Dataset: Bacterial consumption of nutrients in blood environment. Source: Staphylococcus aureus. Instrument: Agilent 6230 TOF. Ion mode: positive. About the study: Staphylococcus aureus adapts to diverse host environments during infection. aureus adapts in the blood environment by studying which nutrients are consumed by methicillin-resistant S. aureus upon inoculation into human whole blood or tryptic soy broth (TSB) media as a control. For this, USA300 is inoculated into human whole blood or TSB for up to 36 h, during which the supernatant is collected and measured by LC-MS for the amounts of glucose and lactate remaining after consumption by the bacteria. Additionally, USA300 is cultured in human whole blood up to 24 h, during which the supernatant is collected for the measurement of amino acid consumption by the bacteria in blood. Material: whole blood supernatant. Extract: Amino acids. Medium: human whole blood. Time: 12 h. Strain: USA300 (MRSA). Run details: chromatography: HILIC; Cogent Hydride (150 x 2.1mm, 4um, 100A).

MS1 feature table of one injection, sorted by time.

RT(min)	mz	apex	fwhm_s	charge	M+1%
22.37	104.105	1.4e4	62	-	-
22.37	279.124	1.3e4	23	-	-
22.38	272.103	1.0e4	29	-	-
22.38	266.113	7.3e3	30	-	-
22.38	292.145	6.8e3	10	-	-
22.40	369.063	7.0e3	17	-	-
22.40	276.215	6.9e3	20	-	-
22.42	277.129	1.0e4	13	-	-
22.42	520.342	6.9e3	63	-	-
22.42	273.166	6.9e3	62	-	-
22.42	279.213	6.8e3	69	-	-
22.42	250.177	6.4e3	15	-	-
22.42	369.189	6.3e3	16	-	-
22.43	314.001	9.5e3	15	-	-
22.43	179.541	9.3e3	77	-	-
22.45	200.031	1.3e4	18	-	-
22.45	297.157	1.1e4	6	-	-
22.45	453.214	7.4e3	215	-	-
22.47	235.117	1.5e4	31	-	-
22.47	84.995	1.1e4	14	-	-
22.47	212.105	8.6e3	47	-	-
22.48	233.080	1.4e4	17	-	-
22.48	248.085	1.1e4	5	-	-
22.48	189.060	7.5e3	5	-	-
22.52	127.031	3.4e4	11	-	-
22.53	175.050	6.5e3	12	-	-
22.55	218.146	6.7e3	7	-	-
22.55	230.172	6.7e3	106	-	-
22.57	159.007	1.3e4	26	-	-
22.57	273.090	9.8e3	14	-	-
22.58	302.973	8.5e3	29	-	-
22.58	321.027	7.8e3	105	-	-
22.60	319.141	9.6e3	62	-	-
22.60	176.046	7.0e3	4	-	-
22.63	199.087	9.9e3	16	-	-
22.63	302.130	9.5e3	540	-	-
22.63	189.063	6.7e3	6	-	-
22.63	147.002	6.5e3	5	-	-
22.65	279.129	1.4e4	29	-	-
22.65	254.115	9.7e3	10	-	-
22.65	412.967	6.9e3	76	-	-
22.68	256.116	6.9e3	13	-	-
22.68	328.972	6.9e3	12	-	-
22.70	192.543	9.9e3	8	-	-
22.70	268.127	9.1e3	47	-	-
22.72	228.099	2.6e4	58	-	-
22.72	307.128	1.3e4	64	-	-
22.72	276.094	7.3e3	7	-	-
22.73	127.031	3.3e4	11	-	-
22.73	127.069	2.9e4	11	-	-
22.73	192.083	1.1e4	24	-	-
22.73	399.240	6.7e3	9	-	-
22.75	115.552	6.9e3	34	-	-
22.75	175.084	6.3e3	10	-	-
22.77	56.974	1.0e4	164	-	-
22.78	142.071	1.0e4	32	-	-
22.78	147.003	7.1e3	34	-	-
22.80	295.206	2.2e4	42	-	-
22.80	285.116	1.3e4	11	-	-
22.80	232.151	8.8e3	30	-	-
22.80	230.173	6.9e3	15	-	-
22.82	316.976	6.9e3	32	-	-
22.83	263.093	1.7e4	8	-	-
22.83	248.151	7.0e3	17	-	-
22.83	328.969	6.7e3	10	-	-
22.85	270.114	1.4e4	47	-	-
22.85	154.074	7.9e3	52	-	-
22.87	254.119	9.1e3	52	-	-
22.87	256.121	6.6e3	11	-	-
22.87	68.020	6.4e3	44	-	-
22.88	216.087	7.8e3	18	-	-
22.90	192.086	1.0e4	14	-	-
22.90	224.107	7.9e3	36	-	-
22.90	292.143	6.5e3	27	-	-
22.90	264.103	6.4e3	11	-	-
22.92	144.115	1.6e4	8	-	-
22.92	291.103	1.2e4	42	-	-
22.93	256.111	6.5e3	8	-	-
22.95	273.085	1.0e4	24	-	-
22.95	315.026	9.0e3	34	-	-
22.95	115.552	6.7e3	46	-	-
22.97	248.083	1.3e4	23	-	-
22.97	219.138	6.7e3	6	-	-
22.98	200.035	1.2e4	11	-	-
23.00	171.090	1.9e4	94	-	-
23.00	272.101	1.0e4	44	-	-
23.00	294.013	8.0e3	53	-	-
23.00	351.181	7.1e3	14	-	-
23.02	297.154	1.3e4	32	-	-
23.02	327.145	1.2e4	27	-	-
23.02	150.123	1.1e4	406	-	-
23.02	362.981	7.0e3	17	-	-
23.02	175.032	6.8e3	8	-	-
23.03	322.188	1.8e4	60	-	-
23.03	235.121	1.5e4	11	-	-
23.03	233.079	1.5e4	13	-	-
23.03	345.016	7.2e3	25	-	-
23.05	232.104	1.4e4	9	-	-
23.05	224.108	7.6e3	12	-	-
23.05	189.067	6.5e3	20	-	-
